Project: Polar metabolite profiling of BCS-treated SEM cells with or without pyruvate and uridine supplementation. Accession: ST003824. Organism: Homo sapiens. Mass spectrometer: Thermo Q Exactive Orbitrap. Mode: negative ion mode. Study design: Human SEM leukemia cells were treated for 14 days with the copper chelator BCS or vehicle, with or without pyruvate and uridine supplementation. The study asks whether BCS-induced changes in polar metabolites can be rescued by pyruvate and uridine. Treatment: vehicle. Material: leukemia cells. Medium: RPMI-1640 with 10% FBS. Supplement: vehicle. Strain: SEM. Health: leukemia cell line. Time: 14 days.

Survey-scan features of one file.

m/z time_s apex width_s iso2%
377.013 655 1.3e5 9 -
326.974 655 1.8e5 10 -
480.981 655 1.2e5 15 -
328.937 655 9.2e4 9 -
556.979 655 6.4e4 11 -
422.999 656 3.4e5 8 -
135.024 657 3.4e5 14 -
157.011 657 2.7e5 17 -
437.006 657 1.3e5 8 -
112.999 657 7.7e4 8 -
497.054 657 7.2e4 9 -
445.004 657 6.7e4 9 -
228.984 657 5.8e4 18 -
75.009 658 1.3e6 6 -
261.948 658 9.7e5 14 10
459.000 658 4.6e5 8 -
135.070 658 2.4e5 11 -
372.003 658 1.8e5 9 -
452.991 658 1.6e5 12 -
171.066 658 1.4e5 167 -
310.988 658 1.4e5 32 -
289.033 658 1.4e5 11 -
357.970 658 1.4e5 17 -
135.022 658 1.2e5 15 -
474.973 658 1.0e5 6 -
217.035 658 8.9e4 15 -
423.250 658 8.2e4 6 -
390.955 658 8.1e4 11 -
558.941 658 7.4e4 7 -
290.008 658 6.3e4 9 -
478.975 658 5.8e4 5 -
228.996 659 4.3e5 14 -
135.035 660 5.2e5 20 -
135.025 660 5.1e5 8 -
88.988 660 3.8e5 21 -
365.084 660 2.9e5 14 -
135.037 660 2.1e5 18 -
307.047 660 1.9e5 14 -
170.009 660 9.2e4 99 -
105.757 660 9.0e4 15 -
261.149 660 9.0e4 21 -
99.045 660 6.6e4 12 -
415.036 661 4.4e5 17 6
117.019 661 8.6e5 44 -
152.989 661 6.0e5 6 -
99.009 661 5.2e5 12 -
72.993 661 1.3e5 32 -
207.004 661 1.2e5 14 -
185.112 661 1.1e5 127 -
116.035 661 1.1e5 154 -
422.793 661 8.9e4 14 -
535.036 661 5.9e4 9 -
113.061 661 5.8e4 27 -
332.062 662 2.9e5 15 -
423.082 662 2.3e5 13 -
422.963 662 2.3e5 15 -
423.070 662 1.9e5 14 -
534.968 662 1.2e5 9 -
422.946 662 7.8e4 12 -
423.099 662 7.1e4 12 -
456.992 663 7.6e5 13 -
135.034 663 4.7e5 17 -
112.988 663 3.2e5 12 -
182.997 663 1.7e5 11 -
279.051 663 1.6e5 17 -
438.981 663 1.3e5 11 -
588.980 663 8.8e4 12 -
152.035 663 8.1e4 87 -
141.092 663 7.8e4 6 -
93.019 663 7.7e4 44 -
735.982 664 7.3e5 12 15
135.073 664 1.7e5 12 -
371.066 664 1.6e5 94 -
757.968 664 1.3e5 21 -
367.486 664 1.1e5 6 -
159.066 664 9.5e4 119 -
363.068 664 6.6e4 8 -
168.984 664 6.4e4 11 -
264.474 666 3.3e5 8 -
282.020 666 2.7e5 9 -
158.925 666 1.3e5 11 -
751.964 666 1.3e5 12 -
744.087 666 1.2e5 9 -
298.047 666 1.1e5 5 -
135.044 666 9.3e4 8 -
371.539 666 8.7e4 8 -
269.212 666 6.1e4 8 -
545.967 667 2.8e5 11 17
392.903 667 1.6e5 11 11
306.985 667 1.1e6 3 -
257.981 667 9.5e5 3 -
364.991 667 4.2e5 3 -
351.038 667 3.5e5 26 -
368.008 667 3.3e5 12 -
78.959 667 2.3e5 15 -
259.984 667 1.9e5 3 -
602.987 667 1.8e5 3 -
424.054 667 1.2e5 35 -
381.048 667 1.0e5 5 -
197.999 667 9.1e4 11 -
795.054 667 9.0e4 11 -
260.992 667 8.1e4 3 -
573.965 667 7.7e4 12 -
281.463 667 7.4e4 9 -
145.123 667 7.3e4 60 -
346.056 667 7.2e4 23 -
122.033 667 6.8e4 18 -
379.032 668 7.5e5 23 -
362.041 668 3.3e5 18 -
363.038 669 1.3e6 18 -
426.021 669 1.1e6 14 5
134.047 669 2.7e5 15 -
587.979 669 2.7e5 12 -
197.977 669 2.3e5 6 -
213.007 669 1.9e5 11 -
516.972 669 1.7e5 11 -
378.036 669 1.5e5 22 -
563.935 669 1.3e5 12 39
505.949 669 9.0e4 6 -
625.939 669 8.8e4 16 -
546.502 669 8.2e4 8 -
112.999 669 6.5e4 12 -
189.052 669 6.3e4 12 -
543.936 669 6.3e4 17 -
589.977 669 5.7e4 9 -
549.937 670 8.1e4 15 -
402.995 670 5.5e5 11 -
508.995 670 6.6e4 9 -
289.115 672 1.4e5 8 -
149.045 672 7.8e4 30 -
109.041 672 7.5e4 20 -
407.027 673 5.4e5 40 -
406.031 673 1.5e5 26 -
123.999 673 1.1e6 89 -
99.009 673 5.0e5 386 -
129.092 673 3.5e5 511 -
372.003 673 3.4e5 12 -
136.040 673 2.1e5 487 -
353.008 673 1.2e5 11 -
580.025 673 1.2e5 8 -
350.041 673 1.1e5 27 -
261.966 673 8.5e4 14 -
153.990 673 8.0e4 12 -
193.008 673 6.9e4 44 -
426.041 673 6.8e4 26 -
74.025 673 6.3e4 69 -
241.012 675 3.2e5 10 -
92.021 675 1.4e5 172 -
198.062 675 1.2e5 21 -
166.040 675 8.7e4 124 -
362.051 675 6.1e4 11 -
391.033 676 1.1e6 15 4
306.985 676 6.2e5 5 -
257.981 676 3.8e5 5 19
602.987 676 1.2e5 5 -
254.990 676 6.8e4 11 -
425.037 676 5.4e5 23 -
424.040 676 1.3e5 26 -
319.044 676 1.0e5 11 -
213.186 676 8.9e4 104 -
176.039 676 7.8e4 11 -
148.994 676 7.8e4 15 -
131.071 676 7.4e4 35 -
187.061 676 6.2e4 8 -
88.988 678 2.4e5 6 -
200.174 678 7.2e4 6 -
117.019 679 6.1e5 9 -
88.040 679 6.3e4 20 -
326.974 679 6.2e4 11 -
364.991 681 5.2e5 3 -
390.036 681 3.2e5 14 -
197.977 681 2.8e5 18 -
259.985 681 2.4e5 3 -
138.986 681 2.3e5 14 -
602.987 681 2.2e5 3 -
108.003 681 2.1e5 9 -
260.992 681 1.3e5 3 -
288.917 681 1.0e5 84 -
197.974 681 8.4e4 9 -
185.986 681 8.0e4 8 -
350.975 681 7.8e4 3 -
134.047 681 7.8e4 8 -
229.987 681 7.6e4 3 -
102.019 681 7.1e4 29 -
177.092 681 7.1e4 74 -
168.984 681 7.0e4 12 -
113.061 681 6.9e4 60 -
125.007 681 6.8e4 20 -
154.996 681 6.4e4 11 -
276.987 681 6.4e4 3 -
123.999 682 1.0e6 8 -
422.038 682 1.2e5 17 -
388.966 682 1.1e5 25 -
146.046 682 6.7e4 40 -
135.025 684 1.4e5 17 -
341.073 684 1.2e5 12 -
199.134 684 6.5e4 21 -
154.975 685 5.0e5 11 -
578.960 685 3.1e5 18 -
335.006 685 2.1e5 9 -
